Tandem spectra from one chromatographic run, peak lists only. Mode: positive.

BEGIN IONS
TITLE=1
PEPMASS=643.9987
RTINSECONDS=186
582.0145 100
282.1548 95
449.9305 85
475.4605 85
498.3818 85
263.9414 77
641.0204 74
594.9509 72
232.9663 69
286.8589 64
619.9665 64
627.1096 64
641.5212 64
399.9550 62
286.9145 59
454.0256 59
601.9832 59
339.2191 56
522.0148 56
602.0263 56
455.9946 54
593.1074 54
348.9940 51
416.8295 51
622.0286 51
272.0904 49
471.8703 49
382.9915 46
END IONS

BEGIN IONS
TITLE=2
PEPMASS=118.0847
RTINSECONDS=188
118.0872 100
115.0530 13
END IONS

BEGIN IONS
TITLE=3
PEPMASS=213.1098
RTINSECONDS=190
213.1084 100
162.0121 12
210.9577 10
87.0445 9
109.0719 8
125.9869 7
145.0007 6
208.9765 6
141.0170 5
195.0956 5
167.9491 5
169.9309 4
END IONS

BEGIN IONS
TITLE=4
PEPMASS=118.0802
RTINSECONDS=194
118.0851 100
117.0695 10
117.2242 5
118.3123 4
117.9572 3
END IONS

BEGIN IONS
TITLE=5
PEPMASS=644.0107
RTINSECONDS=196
644.0113 100
602.0257 35
640.9985 17
641.4963 12
77.9922 11
406.9875 11
635.0264 10
373.9638 9
619.1837 8
356.9445 7
125.0317 7
454.9092 7
619.9470 7
386.7619 7
594.9036 7
582.0102 7
641.9219 7
485.0260 6
600.2716 6
270.9416 6
495.9069 6
251.1382 6
482.8564 6
517.9955 6
585.1899 6
618.8973 6
379.1910 5
364.1821 5
END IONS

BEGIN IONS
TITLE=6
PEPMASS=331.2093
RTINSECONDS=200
331.2050 100
329.1927 10
285.8529 6
281.0726 5
181.0015 5
130.9995 5
136.0127 4
166.9061 4
256.9377 4
263.0654 4
297.9438 4
123.0196 4
311.2880 4
246.9863 4
114.9218 4
229.0748 4
266.0714 4
267.9644 4
END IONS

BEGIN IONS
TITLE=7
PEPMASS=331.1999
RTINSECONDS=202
329.1983 100
194.9568 54
225.9365 50
205.0018 44
252.2882 44
295.2330 44
167.0368 43
117.0683 41
235.1694 41
265.8862 37
268.8896 37
193.8802 35
112.9880 34
237.0720 32
249.1883 32
253.1207 32
280.9625 29
237.1474 28
145.0304 26
319.2117 24
END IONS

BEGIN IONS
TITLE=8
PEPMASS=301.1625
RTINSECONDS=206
301.1631 100
255.1548 18
212.9532 12
299.1798 10
283.1732 9
274.8939 8
238.8633 7
193.0810 7
97.0643 7
177.1174 6
164.9519 6
238.8254 5
114.9317 5
209.0329 5
247.1724 5
200.9703 4
280.0046 4
234.0393 4
END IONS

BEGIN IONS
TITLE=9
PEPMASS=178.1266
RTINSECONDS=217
178.1232 100
119.0469 19
149.0132 12
148.9743 8
131.0025 6
172.9574 6
146.9634 6
129.0606 5
END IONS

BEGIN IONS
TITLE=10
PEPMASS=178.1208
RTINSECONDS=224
178.1239 100
131.0001 16
154.9413 9
149.0155 9
159.0108 8
153.9368 6
END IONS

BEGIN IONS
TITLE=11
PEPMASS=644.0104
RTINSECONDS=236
644.0146 100
640.9976 31
455.9977 16
433.0965 14
589.8840 13
641.4816 13
573.9811 12
621.8946 11
246.9966 10
551.0239 10
226.9585 9
289.9426 9
353.0302 9
373.0286 9
436.8197 9
641.2625 9
339.0004 8
607.0317 8
415.9702 8
516.0610 8
579.9957 7
196.9859 7
579.0425 7
385.0323 7
573.1487 7
602.0186 7
404.0378 6
END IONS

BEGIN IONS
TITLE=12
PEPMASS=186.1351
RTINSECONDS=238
163.1132 100
127.0949 43
181.1263 35
145.1026 30
75.0263 12
164.1162 9
125.0661 8
95.0143 8
144.9955 8
93.0386 7
117.9705 7
99.0621 7
183.9343 6
141.9527 6
90.9469 5
END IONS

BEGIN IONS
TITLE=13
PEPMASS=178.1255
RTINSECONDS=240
178.1220 100
149.0092 16
91.0588 12
129.1036 8
117.9318 6
119.0426 6
167.0244 5
END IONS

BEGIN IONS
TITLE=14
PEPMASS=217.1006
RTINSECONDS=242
217.1042 100
211.9208 9
187.9635 8
174.9552 8
192.9602 7
169.9478 6
192.9165 5
END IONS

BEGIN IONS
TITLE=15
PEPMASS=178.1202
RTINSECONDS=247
178.1222 100
119.0491 14
91.0563 11
167.0165 3
END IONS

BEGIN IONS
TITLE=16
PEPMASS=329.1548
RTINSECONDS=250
329.1562 100
111.0462 13
327.2039 12
253.0285 11
317.0473 10
261.0178 9
285.0926 9
162.9786 9
320.1758 9
151.0043 8
293.0348 7
284.1489 6
311.8862 6
286.9638 5
END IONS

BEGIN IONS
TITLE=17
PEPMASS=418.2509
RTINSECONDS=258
418.2496 100
313.1945 42
372.2483 29
358.7768 27
143.0031 21
237.1401 17
371.2399 15
END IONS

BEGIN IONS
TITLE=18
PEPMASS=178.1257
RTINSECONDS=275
178.1224 100
91.0555 17
101.0631 12
119.0475 10
171.9473 6
END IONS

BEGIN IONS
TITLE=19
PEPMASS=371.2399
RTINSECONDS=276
371.2413 100
247.9327 31
206.9373 20
339.0940 19
336.8963 16
339.0014 16
97.1006 15
173.9751 15
247.9636 15
296.9306 15
99.9855 14
252.9227 14
360.0168 14
76.9719 14
147.0661 13
164.9587 13
338.2220 13
351.1404 13
295.0114 13
355.0798 13
198.2241 12
250.9088 12
262.9090 12
309.6723 12
329.1913 12
337.2144 12
351.1853 12
191.0935 11
END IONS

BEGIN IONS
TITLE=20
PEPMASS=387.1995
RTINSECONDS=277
387.1937 100
242.1894 12
110.0706 10
314.1021 10
297.8575 9
341.0029 8
80.9475 8
121.1002 8
341.2050 8
353.2845 8
137.0105 8
240.7456 7
324.1569 7
285.1291 6
285.1612 6
368.9138 6
301.1372 6
329.1604 6
338.0252 6
271.1102 5
341.1843 5
284.8481 5
318.9934 5
304.1812 5
369.1934 5
END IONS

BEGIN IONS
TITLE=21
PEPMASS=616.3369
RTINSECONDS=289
245.9356 100
246.9196 98
269.9330 84
247.9345 78
311.9455 75
286.0641 72
413.9749 67
212.9182 65
265.9499 62
290.9305 57
331.9511 55
267.9449 50
268.9182 49
558.0103 48
204.9737 47
476.0001 47
540.0001 47
266.9324 47
244.9244 44
274.9261 44
228.9328 43
243.9370 43
288.9337 43
415.9712 41
292.9209 40
309.9528 40
520.8956 40
287.9471 40
END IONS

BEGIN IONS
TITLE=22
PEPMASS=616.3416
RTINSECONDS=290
246.9207 100
393.9753 89
289.9397 81
241.9448 77
331.9542 74
286.0650 66
558.0059 64
540.0130 58
267.9391 58
243.9373 54
455.9896 49
223.9354 48
274.9302 46
245.9404 37
290.9271 37
309.0047 37
247.9334 33
191.9605 32
265.9497 32
395.9662 29
212.9142 29
227.9265 27
246.0001 26
287.9435 26
264.9322 26
329.9504 26
206.9646 25
254.9230 25
END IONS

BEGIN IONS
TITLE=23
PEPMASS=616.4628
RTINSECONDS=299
540.0067 100
245.9350 97
247.9331 93
246.9219 88
243.9378 86
413.9745 82
212.9171 80
331.9530 70
351.9621 70
267.9422 68
393.9729 68
289.9420 58
616.4673 56
349.9660 51
475.9958 49
248.9211 48
309.9503 48
269.9362 47
334.9375 43
285.9498 40
254.9182 39
227.9227 38
287.9471 36
210.9236 35
411.9835 35
288.9368 34
477.9849 32
290.9252 31
END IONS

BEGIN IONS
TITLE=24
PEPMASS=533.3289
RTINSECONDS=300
533.3337 100
491.9547 11
411.0847 11
489.3384 9
363.1366 8
403.9215 8
164.0281 7
487.3051 7
486.8766 7
214.1361 6
531.3860 6
495.2939 6
161.0974 5
307.0185 5
484.5112 5
517.1569 5
312.9987 5
454.2527 5
294.8744 5
515.3762 4
END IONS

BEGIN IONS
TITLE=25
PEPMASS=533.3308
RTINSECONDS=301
533.3315 100
84.9373 7
256.8680 7
487.3211 6
502.0142 6
488.3336 5
307.2067 4
489.3374 4
488.1211 4
469.9527 4
END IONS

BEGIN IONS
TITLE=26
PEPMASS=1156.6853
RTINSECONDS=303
1156.6831 100
601.3481 33
556.3359 29
945.5257 24
425.2398 24
669.4268 22
538.3220 19
212.1613 19
488.2684 15
858.4996 12
443.2533 12
573.3591 11
232.0907 11
426.2440 9
214.0817 9
670.4316 9
284.1601 9
470.2608 9
397.2478 8
286.0983 8
946.5294 8
184.1796 7
327.1696 7
444.2493 7
557.3348 7
436.2547 7
357.1746 7
409.2046 7
END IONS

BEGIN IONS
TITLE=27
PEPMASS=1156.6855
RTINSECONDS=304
1156.6884 100
538.3176 24
669.4238 22
425.2369 22
556.3350 17
945.5210 16
946.5365 14
470.2644 13
859.4886 13
241.1420 12
601.3624 11
1138.6929 11
214.0816 10
338.2066 9
258.1101 9
602.3549 9
858.4964 9
1068.7938 9
538.3547 9
528.3086 8
299.1728 8
722.9844 8
858.4543 8
234.1163 7
240.1387 7
770.4390 7
212.1645 7
394.2429 7
END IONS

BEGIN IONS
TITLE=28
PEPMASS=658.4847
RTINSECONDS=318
117.0904 100
175.1323 81
233.1742 56
291.2183 28
483.3557 19
409.3050 17
176.1369 15
407.2897 12
408.3141 11
207.0052 11
234.1698 9
221.0148 9
484.3584 9
617.0303 8
349.2566 8
467.3019 7
118.0929 7
130.9317 7
466.3479 7
554.2206 7
482.9702 6
555.0315 6
527.1018 6
292.2112 5
367.2636 5
515.1121 5
622.0174 5
636.0171 5
END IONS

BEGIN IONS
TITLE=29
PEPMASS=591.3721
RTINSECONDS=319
591.3736 100
488.3354 10
118.0952 9
545.3615 8
540.4256 8
549.2380 8
285.0721 7
247.0484 7
304.9377 7
99.9847 6
503.1332 6
224.1239 6
455.2438 6
80.9469 6
508.0130 6
140.0824 5
178.1267 5
489.3266 5
207.1600 5
586.0146 5
554.0450 5
167.0029 5
299.8691 5
371.1612 5
376.9334 5
489.7586 5
546.1237 5
184.9458 4
END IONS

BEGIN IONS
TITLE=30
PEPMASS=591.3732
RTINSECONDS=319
591.3704 100
545.3618 16
343.1634 7
302.0688 6
318.2174 5
339.2216 5
588.3607 4
574.4485 4
509.1017 4
447.1632 3
530.3438 3
178.1260 3
395.2087 3
304.9082 3
589.0237 3
314.0818 3
427.2890 3
435.0173 3
487.3162 3
533.0809 3
290.1329 3
532.9681 3
173.0765 2
546.8694 2
547.0266 2
546.3784 2
END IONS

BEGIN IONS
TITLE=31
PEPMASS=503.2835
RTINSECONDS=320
503.2805 100
423.1067 10
291.1919 10
449.2425 10
460.2020 9
429.0697 9
206.9639 8
457.2719 8
459.3476 7
176.9786 7
458.2978 7
419.7684 6
390.8875 6
310.0168 6
227.1987 6
410.0263 6
440.1604 6
443.2033 6
414.8450 5
459.9149 5
350.9763 5
461.1322 5
END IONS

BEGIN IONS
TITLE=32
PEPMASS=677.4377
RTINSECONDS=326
677.4412 100
199.1362 10
515.1761 9
173.1089 8
595.8482 7
289.0504 6
517.4918 6
657.2905 6
515.0384 6
566.0245 6
273.9791 5
354.3047 5
613.0051 5
557.0408 5
674.4907 5
117.0864 5
385.2405 5
514.8481 5
654.4064 5
END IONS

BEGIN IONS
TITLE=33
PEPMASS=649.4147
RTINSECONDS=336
649.4157 100
317.0600 11
604.4095 10
181.0142 10
352.1275 8
536.0671 8
263.1795 6
309.0151 6
434.6935 6
536.0187 6
545.3642 6
545.9446 6
446.2766 5
646.4688 5
484.2950 5
498.9611 5
629.2943 5
155.0063 4
337.2212 4
137.0715 4
377.1679 4
605.0320 4
523.1379 4
621.0447 4
END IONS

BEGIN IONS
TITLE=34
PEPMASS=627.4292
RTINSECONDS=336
624.0316 100
625.0235 19
560.0273 10
623.0363 9
87.0440 8
311.9508 8
175.1314 7
252.9386 6
245.2348 6
249.9340 6
625.2362 6
207.2085 6
497.9947 6
405.1750 6
291.2045 5
329.8286 5
479.0012 5
266.9618 5
309.9566 5
378.2592 5
458.0030 5
481.0012 5
495.0052 5
122.0038 5
187.9434 4
203.1284 4
349.9512 4
288.9470 4
END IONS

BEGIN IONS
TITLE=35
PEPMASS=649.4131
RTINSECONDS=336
649.4143 100
385.2749 9
196.0020 7
179.0112 6
561.3534 6
624.5043 6
255.1320 6
317.0616 6
604.4022 6
622.9353 6
646.3043 5
155.0670 5
79.0232 5
432.7505 4
436.0165 4
604.9895 4
420.1444 3
495.7691 3
553.9811 3
END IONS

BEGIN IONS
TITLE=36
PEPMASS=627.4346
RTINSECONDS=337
624.0350 100
87.0440 27
625.0347 21
247.9312 13
175.1345 10
199.1727 9
209.9543 8
623.9554 8
245.9403 8
353.9661 8
511.9914 8
568.0167 8
239.1572 8
333.9760 8
519.7433 7
558.9755 7
625.2470 7
395.9725 7
285.9478 7
328.9567 7
399.7173 7
622.0349 7
253.9343 7
561.4365 6
396.9650 6
291.9437 6
527.8055 6
117.0811 6
END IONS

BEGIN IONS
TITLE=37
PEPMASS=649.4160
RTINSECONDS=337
649.4166 100
229.0535 14
604.4236 12
211.0358 11
646.4622 11
160.0423 11
187.0068 11
207.0562 9
234.9730 9
580.0210 9
99.9836 8
449.3091 7
561.3510 7
237.0160 7
413.3062 6
392.7654 5
433.1879 5
533.2838 5
END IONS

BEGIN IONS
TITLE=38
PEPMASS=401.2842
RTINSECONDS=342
401.2891 100
377.0109 13
253.1087 9
378.0053 8
399.2729 8
360.1689 8
254.9218 7
125.0319 7
145.0043 6
151.9799 6
353.1259 6
227.2121 5
245.0752 5
292.9163 5
372.9592 5
312.9352 5
325.0732 5
399.1812 5
133.9677 5
319.6674 5
366.2722 4
378.9857 4
END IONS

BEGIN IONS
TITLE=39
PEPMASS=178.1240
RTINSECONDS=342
178.1204 100
119.0466 20
131.0066 11
167.0254 8
91.0559 5
153.9399 5
156.9932 5
160.1006 3
168.0230 3
132.9552 3
END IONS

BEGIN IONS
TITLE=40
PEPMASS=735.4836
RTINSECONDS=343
735.4879 100
562.7985 13
118.0938 9
264.2093 9
212.0746 8
699.0187 8
647.9760 7
266.9998 6
605.1963 6
END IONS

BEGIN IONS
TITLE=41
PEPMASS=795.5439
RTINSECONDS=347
795.5485 100
505.9931 7
603.4072 7
386.1566 6
176.2166 6
469.4467 6
777.0128 5
258.8628 5
339.1444 5
357.0774 5
552.9075 5
299.0062 4
499.0352 4
790.3518 4
633.2150 4
305.0776 4
437.1798 4
297.0276 4
657.1333 3
757.9810 3
788.8868 3
END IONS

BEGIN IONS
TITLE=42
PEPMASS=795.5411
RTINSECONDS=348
795.5493 100
689.0547 5
791.5906 4
291.9974 3
224.0537 3
544.0445 3
589.8331 3
717.4167 3
142.9393 3
277.9629 3
536.0629 3
324.9894 3
125.0599 3
233.1827 3
751.0388 3
793.4811 3
197.1315 2
791.4946 2
709.1196 2
793.5967 2
232.8656 2
392.8304 2
752.8314 2
491.1929 2
694.5703 2
752.0373 2
686.2628 2
731.9372 2
END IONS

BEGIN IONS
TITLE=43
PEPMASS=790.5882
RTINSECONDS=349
790.5979 100
175.1352 87
484.5232 77
547.0416 37
243.1394 31
177.0907 30
115.0740 27
318.8016 25
227.0197 24
239.1049 23
696.9106 22
345.0682 21
668.9731 21
326.8438 20
402.8538 20
658.3503 20
773.5743 20
781.4608 20
714.0271 18
647.0392 17
235.1813 16
END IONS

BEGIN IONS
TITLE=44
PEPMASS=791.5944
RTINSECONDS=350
117.0887 100
791.5992 70
175.1316 24
780.3069 21
582.4398 20
176.1368 18
377.2671 16
725.3857 15
729.9227 15
773.5699 15
417.9978 15
131.0679 14
465.3355 14
770.4433 14
339.2872 12
769.9672 11
670.9966 10
752.5954 10
494.1356 9
650.9677 9
665.3935 9
779.4993 9
784.8391 9
247.9326 8
475.2180 8
562.3542 8
659.9997 8
696.9682 8
END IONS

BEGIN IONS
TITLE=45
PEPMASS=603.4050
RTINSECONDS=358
603.4073 100
246.0372 8
86.0957 7
517.8250 7
269.9850 6
462.9575 6
230.8214 6
461.1890 5
583.4425 5
374.3167 5
570.9639 5
601.0463 5
563.0402 5
559.7564 5
179.0101 4
398.2133 4
END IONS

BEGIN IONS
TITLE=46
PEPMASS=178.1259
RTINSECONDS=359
119.0477 100
END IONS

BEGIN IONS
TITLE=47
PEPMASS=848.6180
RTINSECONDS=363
848.6305 100
117.0913 55
139.0735 31
220.9955 28
405.2431 28
233.1833 27
783.0502 26
540.2776 24
562.6562 24
291.2226 23
109.0266 20
252.2695 19
156.9909 18
832.6184 18
END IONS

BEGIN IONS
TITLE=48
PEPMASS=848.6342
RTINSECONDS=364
848.6376 100
175.1306 46
291.2137 39
213.9633 26
117.0913 25
378.9539 24
846.5875 24
229.9681 23
341.0826 23
197.1094 22
757.3853 19
740.4017 18
581.4207 17
729.0243 13
743.0660 13
481.0506 13
486.1447 12
771.4131 12
END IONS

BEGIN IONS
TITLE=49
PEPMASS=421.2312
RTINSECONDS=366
421.2283 100
321.1407 21
203.0446 13
342.9005 10
146.9755 9
343.6772 9
322.1452 9
333.3360 8
108.0878 7
267.1892 7
301.1314 5
END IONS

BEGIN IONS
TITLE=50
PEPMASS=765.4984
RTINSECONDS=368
765.4962 100
327.2879 13
175.0587 12
732.2880 12
171.1019 11
89.0602 10
604.4343 9
584.0484 9
763.5007 9
550.0940 8
728.4978 8
568.1133 8
421.2285 8
416.2100 7
747.7973 7
480.3150 7
626.5040 7
719.0178 6
371.1597 6
532.3472 6
END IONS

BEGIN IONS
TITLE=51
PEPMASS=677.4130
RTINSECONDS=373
677.4151 100
631.4149 11
87.0436 11
589.3594 11
489.4715 10
384.3263 10
409.0402 10
156.9821 8
264.9280 8
298.2568 7
574.3664 7
675.2672 7
570.2997 7
586.4081 7
573.3672 6
623.3611 6
516.3045 6
527.3475 6
632.4015 6
107.0094 6
498.9586 6
585.3911 6
END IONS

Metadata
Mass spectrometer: maXis
Study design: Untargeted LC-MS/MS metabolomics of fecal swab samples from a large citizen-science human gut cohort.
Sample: run type: blank
Title: AmericanGut3K dataset
